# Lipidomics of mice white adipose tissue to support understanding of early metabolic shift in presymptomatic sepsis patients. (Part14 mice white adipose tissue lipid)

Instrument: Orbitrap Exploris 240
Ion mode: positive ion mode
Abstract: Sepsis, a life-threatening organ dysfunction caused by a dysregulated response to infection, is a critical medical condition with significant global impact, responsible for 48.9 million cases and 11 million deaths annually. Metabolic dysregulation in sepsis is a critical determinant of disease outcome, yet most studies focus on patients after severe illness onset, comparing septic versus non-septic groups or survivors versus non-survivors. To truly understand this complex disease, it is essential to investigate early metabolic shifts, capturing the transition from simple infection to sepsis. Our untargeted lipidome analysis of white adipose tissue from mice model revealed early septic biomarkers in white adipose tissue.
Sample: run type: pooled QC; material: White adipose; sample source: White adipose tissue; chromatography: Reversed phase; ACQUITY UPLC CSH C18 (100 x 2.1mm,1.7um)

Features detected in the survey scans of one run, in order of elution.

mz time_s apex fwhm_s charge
758.630 823 1.4e6 3 -
800.661 823 1.3e6 4 1
628.195 823 1.1e6 14 -
633.486 824 8.1e6 4 1
816.648 824 3.6e6 8 1
1402.302 824 1.2e6 11 -
663.454 825 4.9e6 17 1
577.519 825 4.6e6 4 1
1287.271 825 4.4e6 19 -
950.324 825 4.1e6 3 1
1324.172 825 4.0e6 3 1
595.530 825 3.3e6 3 1
680.481 825 3.0e6 16 -
1121.222 825 3.0e6 4 1
1338.188 825 3.0e6 3 1
842.663 825 3.0e6 5 1
313.274 825 2.5e6 5 -
964.339 825 2.4e6 4 1
978.353 825 2.0e6 3 1
654.604 825 1.6e6 3 -
1212.272 825 1.3e6 10 -
238.099 825 1.2e6 8 -
679.482 825 1.0e6 3 -
1255.194 825 7.6e5 9 1
779.232 825 7.6e5 5 -
223.064 825 7.6e5 14 -
704.583 825 5.9e6 4 1
662.572 825 5.7e6 3 1
1284.275 825 3.9e6 29 -
1026.284 825 2.4e6 3 1
667.528 825 2.1e6 3 1
1345.241 825 2.1e6 16 1
1117.357 825 1.6e6 10 -
1348.236 825 1.4e6 15 1
1318.074 825 1.3e6 3 1
709.538 825 1.3e6 3 -
892.680 825 1.3e6 4 -
723.555 825 1.1e6 3 -
685.499 825 8.0e5 3 -
1353.408 825 7.4e5 8 -
718.598 826 4.3e6 4 -
1208.284 826 4.1e6 8 1
1207.294 826 3.1e6 8 -
1206.294 826 2.4e6 8 -
1239.056 826 1.9e6 3 -
702.214 826 1.7e6 14 -
760.645 826 1.3e6 5 -
1404.302 826 9.9e5 8 -
746.629 826 9.8e5 8 -
1446.159 827 6.4e6 6 1
908.279 827 4.5e6 5 1
931.216 827 2.8e6 3 1
945.200 827 2.7e6 5 1
818.193 827 2.4e6 4 -
866.663 827 2.1e6 5 1
930.223 827 2.1e6 4 -
688.610 827 2.0e6 4 -
1002.287 827 1.5e6 10 -
1264.345 827 1.4e6 9 1
1155.182 827 1.1e6 4 -
1311.257 827 8.3e5 7 -
834.221 827 8.1e5 5 -
1181.294 827 6.5e5 3 -
1243.172 827 4.7e6 8 1
1025.218 827 2.7e6 3 1
817.193 827 2.5e6 4 -
1023.219 827 2.3e6 3 1
819.191 827 2.2e6 4 -
693.562 827 1.5e6 3 1
1044.220 827 1.3e6 15 1
705.497 827 1.1e6 3 -
1460.211 827 7.9e5 8 -
1464.208 827 7.6e5 8 -
1197.310 827 7.5e5 3 -
748.644 827 7.2e5 7 -
1158.181 827 6.6e5 4 -
1099.217 827 6.4e5 6 -
1266.203 828 7.6e6 4 -
1264.065 828 7.6e6 4 1
684.556 828 5.4e6 4 1
603.534 828 5.1e6 4 1
339.289 828 4.7e6 6 1
666.603 828 4.4e6 3 1
621.545 828 3.1e6 4 -
680.619 828 2.6e6 3 1
681.484 828 2.1e6 15 -
1042.225 828 1.3e6 10 -
711.515 828 1.3e6 3 -
1403.301 828 1.2e6 11 -
848.272 828 1.2e6 5 1
1088.283 828 1.2e6 3 -
1461.210 828 1.2e6 7 1
1401.303 829 1.1e6 13 -
689.512 829 1.1e6 4 -
1086.282 829 1.0e6 3 -
1360.299 829 7.0e5 14 -
1222.328 829 2.0e6 4 1
1347.237 829 1.8e6 14 -
1207.322 830 2.1e6 3 -
1344.241 830 1.7e6 15 -
1206.320 830 1.6e6 3 -
1071.221 830 1.2e6 3 1
1273.247 830 6.7e5 5 -
1046.326 830 6.7e5 6 -
1218.256 831 5.0e6 5 1
1108.399 831 4.5e6 3 1
1142.219 831 3.0e6 4 1
1370.163 831 2.7e6 3 1
1426.226 831 1.5e6 3 1
666.639 831 1.3e6 3 -
868.679 831 1.3e6 8 -
1202.228 831 1.3e6 5 1
1101.306 831 1.1e6 6 -
778.231 831 9.7e5 14 -
1197.138 831 9.6e5 3 1
774.601 831 8.2e5 4 -
629.195 831 8.0e5 6 1
627.496 831 7.9e5 3 -
1084.186 831 7.9e5 4 -
1394.185 831 7.7e5 6 -
1279.224 831 8.2e6 5 1
1264.205 831 7.2e6 5 -
1278.223 831 6.4e6 5 -
1204.239 831 5.4e6 6 1
718.598 831 4.9e6 3 1
1267.198 831 4.0e6 3 -
1041.248 831 3.0e6 3 -
1117.338 831 2.8e6 5 -
1039.250 831 2.6e6 4 -
1257.107 831 2.4e6 5 -
622.544 831 2.2e6 7 1
594.582 831 1.7e6 4 1
1245.130 831 1.6e6 4 1
950.199 831 1.4e6 3 -
949.200 831 1.4e6 5 -
696.240 831 1.2e6 3 -
1262.194 831 1.1e6 5 -
1463.209 831 1.0e6 7 -
576.571 831 9.9e5 3 -
1248.291 831 9.2e5 5 -
1120.330 831 9.1e5 5 -
1306.254 831 8.4e5 5 1
1359.302 831 8.1e5 8 -
832.664 831 7.6e5 3 -
815.700 832 4.6e6 5 1
1158.362 832 3.8e6 5 1
1258.107 832 3.2e6 4 1
650.608 832 3.0e6 4 1
1040.251 832 2.7e6 3 -
1263.192 832 1.8e6 8 -
810.681 832 1.5e6 4 1
672.590 832 1.2e6 3 -
777.234 832 9.4e5 14 -
1122.223 832 7.5e5 4 -
1100.300 832 7.5e5 7 -
638.656 832 6.3e5 12 -
1246.286 832 6.3e5 3 -
1271.257 833 3.1e6 6 1
842.663 833 2.9e6 5 -
692.583 833 2.8e6 8 1
1323.327 833 2.2e6 6 -
1322.329 833 1.6e6 6 -
1043.226 833 1.5e6 14 -
632.598 833 1.5e6 3 -
1326.317 833 1.5e6 6 1
1068.240 833 2.2e6 3 1
722.528 833 1.5e6 14 -
784.666 833 1.4e6 3 -
1053.209 833 1.1e6 3 -
1082.255 834 7.8e6 3 1
669.543 834 7.3e6 3 1
1054.221 834 2.7e6 3 1
685.516 834 2.6e6 3 -
1210.271 834 2.4e6 4 -
789.684 834 1.6e6 3 1
698.256 834 5.8e6 3 1
646.614 834 3.6e6 3 -
1324.322 834 2.1e6 7 1
1282.306 834 1.4e6 3 -
1104.317 835 2.7e6 3 -
1288.270 836 3.1e6 27 -
299.062 836 7.1e6 7 1
1224.195 836 5.1e6 3 3
1247.359 836 4.6e6 3 -
1086.320 836 4.3e6 4 1
1310.196 836 4.0e6 5 1
429.089 836 3.8e6 5 -
305.591 836 3.1e6 3 -
305.342 836 2.8e6 4 -
227.451 836 2.7e6 5 -
356.070 836 2.5e6 5 -
225.043 836 2.1e6 7 -
1116.243 837 8.6e6 3 -
359.028 837 7.8e6 6 1
1174.303 837 6.5e6 4 1
1224.491 837 5.9e6 3 -
1173.307 837 5.4e6 4 -
268.978 837 5.1e6 6 -
285.010 837 5.0e6 6 -
1261.372 837 4.9e6 5 -
